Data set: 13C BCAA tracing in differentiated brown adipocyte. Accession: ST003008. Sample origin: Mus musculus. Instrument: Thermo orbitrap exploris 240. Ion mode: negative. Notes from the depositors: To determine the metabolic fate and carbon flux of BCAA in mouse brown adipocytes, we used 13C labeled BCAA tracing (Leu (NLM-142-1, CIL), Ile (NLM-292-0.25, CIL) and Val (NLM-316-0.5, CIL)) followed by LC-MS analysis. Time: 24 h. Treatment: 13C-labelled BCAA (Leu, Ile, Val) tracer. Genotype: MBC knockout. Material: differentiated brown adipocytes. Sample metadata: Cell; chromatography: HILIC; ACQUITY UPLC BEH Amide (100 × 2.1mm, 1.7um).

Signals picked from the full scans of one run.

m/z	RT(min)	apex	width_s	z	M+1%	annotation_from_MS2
202.0788	0.31	1.1e7	3	1	14
202.0788	0.36	7.1e6	2	1	14
263.1289	0.54	1.0e7	2	1	16	C15H19O4-
250.1449	0.54	5.8e6	2	1	15
283.2644	0.54	5.1e6	3	1	17
141.0170	0.54	4.5e6	8	-	-
265.1480	0.54	3.0e6	1	1	12
473.2825	0.54	2.7e6	2	1	29
397.2262	0.54	2.1e6	2	1	18
116.9286	0.54	2.1e6	12	-	-
89.0244	0.54	1.9e6	7	1	5	C3H5O3-
339.1993	0.54	6.1e7	2	1	20
255.2330	0.54	6.6e6	3	1	16
485.2825	0.54	3.2e6	2	1	33
155.0018	0.54	3.0e6	12	1	4	C3H7O5S-
407.1870	0.54	3.0e6	2	1	24
204.9465	0.54	2.7e6	3	1	7	C7H3Cl2O3-
441.2525	0.54	1.8e6	2	1	22
410.1616	0.54	1.1e6	3	1	20
325.1844	0.55	1.7e8	2	1	19
375.1727	0.55	2.2e6	2	1	23
651.3760	0.55	1.4e6	2	1	38
311.1688	0.56	1.8e8	3	1	18	C17H27O3S-
393.1714	0.56	2.3e6	3	1	22	C19H30NaO5S-
637.3601	0.56	1.8e6	3	1	39
623.3449	0.56	1.6e6	3	1	23	C34H55O6S2-
272.1194	0.56	1.2e6	3	2	31
396.1459	0.56	1.1e6	3	1	19
202.0788	0.58	4.8e8	3	1	14
297.1531	0.58	8.6e7	3	1	16	C16H25O3S-
379.1558	0.58	1.7e6	3	-	-	C18H28NaO5S-
287.1431	0.58	1.2e6	4	2	31
309.1532	0.59	1.9e6	4	1	14	C17H25O3S-
323.1689	0.59	1.6e6	4	1	16	C18H27O3S-
203.0021	0.59	1.1e6	4	-	-
339.2325	0.61	2.7e7	3	1	24
273.1273	0.61	1.9e7	4	2	25
165.0409	0.61	8.7e6	3	-	-
242.0130	0.61	5.5e6	4	1	9	C9H8NO5S-
359.0624	0.61	4.5e6	3	1	6
761.4136	0.61	3.0e6	4	-	-
497.0766	0.61	2.1e6	3	1	28
274.1253	0.61	1.6e6	3	-	-
295.1375	0.61	1.6e6	4	-	-	C16H23O3S-
313.0787	0.62	1.4e7	3	-	-
205.1598	0.62	8.4e6	3	-	-
314.0777	0.62	2.2e6	3	-	-
315.0756	0.62	1.7e6	3	-	-
373.0449	0.62	1.6e6	3	-	-
170.9855	0.63	1.8e8	3	-	-
172.9825	0.63	5.8e7	3	1	7
267.1392	0.63	4.8e6	3	-	-	C18H19O2-
240.0594	0.63	4.6e6	3	-	-
146.9660	0.63	4.4e6	4	-	-
355.2275	0.63	4.2e6	3	1	20	C23H31O3-
423.0577	0.63	3.5e6	3	1	21
211.1340	0.63	2.1e6	3	-	-
202.0739	0.63	1.7e6	4	-	-
255.9632	0.63	1.6e6	3	-	-
126.9957	0.63	1.3e6	3	-	-
119.9761	0.63	1.2e6	4	-	-	C2H2NO3S-
349.2050	0.63	1.2e6	3	-	-
434.2659	0.65	8.6e7	3	1	25
374.2445	0.65	5.7e7	3	1	24
239.0598	0.65	2.9e7	3	1	6
437.2405	0.65	2.5e7	3	1	23
158.0612	0.65	7.7e6	3	1	11	Indole-3-acetaldehyde, C10H9NO [M-H]-
410.2214	0.65	7.2e6	3	-	-
223.0284	0.65	6.0e6	3	1	5
481.2021	0.65	4.8e6	3	-	-
112.9881	0.65	4.2e6	10	-	-
202.0730	0.65	2.2e6	7	-	-
202.0859	0.65	1.7e6	3	-	-
259.1116	0.66	1.8e6	3	2	29
119.9761	0.68	3.0e6	5	-	-	C2H2NO3S-
473.2181	0.69	3.8e7	3	1	29
239.1290	0.69	2.3e7	3	-	-	C13H19O4-
165.0409	0.69	2.0e7	3	-	-
225.0621	0.69	9.7e6	5	-	-
272.0965	0.69	5.5e6	3	-	-	C12H18NO4S-
449.1741	0.69	4.2e6	3	-	-
461.3121	0.69	1.4e6	3	-	-
429.2645	0.71	2.5e7	3	-	-	C26H37O5-
151.0401	0.71	6.4e6	3	-	-
185.1547	0.71	4.7e6	3	-	-
135.0452	0.71	4.5e6	3	-	-
121.0296	0.71	2.9e6	3	-	-
196.0252	0.71	1.3e6	3	-	-
255.2330	0.72	2.1e8	3	1	18
283.2644	0.72	6.4e7	3	1	19
171.1391	0.72	4.5e7	4	-	-
281.2488	0.72	2.4e7	3	-	-
153.9816	0.72	2.1e7	3	-	-
199.1705	0.72	7.5e6	3	1	11
490.3024	0.72	6.2e6	3	1	30
351.2204	0.72	5.2e6	3	1	14
487.3278	0.72	4.4e6	3	1	25
241.2175	0.72	4.2e6	3	-	-
207.0121	0.72	2.3e6	4	-	-
301.2175	0.72	2.3e6	3	-	-
